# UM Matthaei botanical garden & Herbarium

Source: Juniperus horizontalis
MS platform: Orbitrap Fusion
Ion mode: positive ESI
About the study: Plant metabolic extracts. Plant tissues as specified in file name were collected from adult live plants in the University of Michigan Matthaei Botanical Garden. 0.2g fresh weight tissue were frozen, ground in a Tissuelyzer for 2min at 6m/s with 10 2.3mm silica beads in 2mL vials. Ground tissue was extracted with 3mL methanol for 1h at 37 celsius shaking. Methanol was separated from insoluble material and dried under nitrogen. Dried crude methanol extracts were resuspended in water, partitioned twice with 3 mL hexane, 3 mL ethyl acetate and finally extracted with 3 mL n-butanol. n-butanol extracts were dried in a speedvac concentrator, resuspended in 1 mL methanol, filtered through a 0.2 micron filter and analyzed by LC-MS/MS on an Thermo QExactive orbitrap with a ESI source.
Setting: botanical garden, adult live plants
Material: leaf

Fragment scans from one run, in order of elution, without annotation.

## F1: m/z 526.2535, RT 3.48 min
85.0289 79
111.0444 34
127.0396 46
137.0600 50
145.0496 117
149.0962 108
151.0751 42
163.0606 51
167.1068 999
299.1284 56
311.1497 67
317.1388 207
329.1613 48

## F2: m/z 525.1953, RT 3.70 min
85.0291 8
90.8904 6
147.0440 54
208.1334 148
209.1368 119
225.7584 6
235.8438 7
237.0751 9
244.9048 6
280.7139 7
311.1101 39
327.0504 18
344.2606 22
345.2623 71
363.0797 7
363.1219 18
363.2730 44
387.2750 7
405.0802 7
405.2289 7
437.0725 6
525.1973 999

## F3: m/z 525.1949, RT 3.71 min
147.0442 24
208.1333 601
209.1367 435
222.1487 18
344.2585 118
345.2619 413
362.2691 64
363.2725 223
405.2829 47
489.3041 20
507.3136 35
525.1988 999

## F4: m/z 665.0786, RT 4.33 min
137.0599 47
139.0391 78
143.9086 31
153.0183 193
179.0338 58
181.0862 39
247.0234 131
341.0991 44
393.0223 39
399.0354 60
461.0147 78
489.0107 49
553.0440 59
559.0500 40
569.0369 127
571.0464 37
581.8502 36
587.0455 151
597.0303 999
601.0591 34
615.0396 177
647.0663 225

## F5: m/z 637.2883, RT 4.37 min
261.0870 704
313.0812 50
331.0924 787
398.1712 999
452.1815 100
468.1769 717
482.1923 138
589.2660 47
619.2767 116
637.2808 61

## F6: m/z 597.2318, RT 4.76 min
175.0373 63
219.0625 20
273.0731 255
347.0951 654
385.1255 59
399.1425 47
435.1980 75
597.2341 999

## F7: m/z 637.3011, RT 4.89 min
137.0601 31
164.0709 121
215.2300 35
261.0870 411
263.1035 61
287.1047 57
305.1136 700
305.1481 39
331.0932 484
331.8764 30
354.7997 27
367.1388 29
398.1710 626
426.2031 301
427.2068 35
436.1878 87
444.2117 129
452.1822 108
456.2142 45
457.2112 30
468.1762 392
470.1910 64
482.1927 621
500.2038 173
589.2665 81
607.2737 115
619.2767 449
637.3013 999

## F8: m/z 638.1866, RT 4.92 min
251.0916 196
261.0871 401
262.0905 245
279.0706 53
288.0755 84
331.0926 452
332.0958 423
351.0914 849
360.0962 82
398.1714 521
399.1744 921
432.1183 211
451.0911 135
452.1826 39
453.1854 112
468.1769 354
469.1799 999
471.1962 37
482.1921 57
483.1960 187
501.2066 84
557.1324 44
590.2696 98
608.2788 41
620.2798 439

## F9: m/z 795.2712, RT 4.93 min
221.0809 584
251.0915 999
383.1337 136

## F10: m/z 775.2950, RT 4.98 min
96.8786 34
106.0727 34
112.8412 39
175.0368 294
325.1039 239
401.1551 44
443.1671 47
473.1786 999
491.1705 48
566.1123 41
649.8900 45
775.2948 384

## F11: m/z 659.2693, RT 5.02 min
137.0609 41
158.8916 29
203.2054 30
315.8505 32
335.2230 35
363.1185 84
448.1475 695
466.1959 67
490.1577 142
491.1663 258
492.1749 933
521.5873 34
547.7388 33
629.2576 910
659.2699 999

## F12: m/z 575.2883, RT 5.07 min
109.0651 38
133.0645 36
147.0442 36
147.1170 30
161.0597 243
175.1120 51
179.0706 32
189.1274 136
217.1225 903
235.1327 83
315.1337 41
361.1647 274
379.1761 144
408.1920 430
408.2445 28
413.0701 128
415.0810 37
431.0748 56
438.2027 669
473.0858 40
545.2780 196
575.2876 999
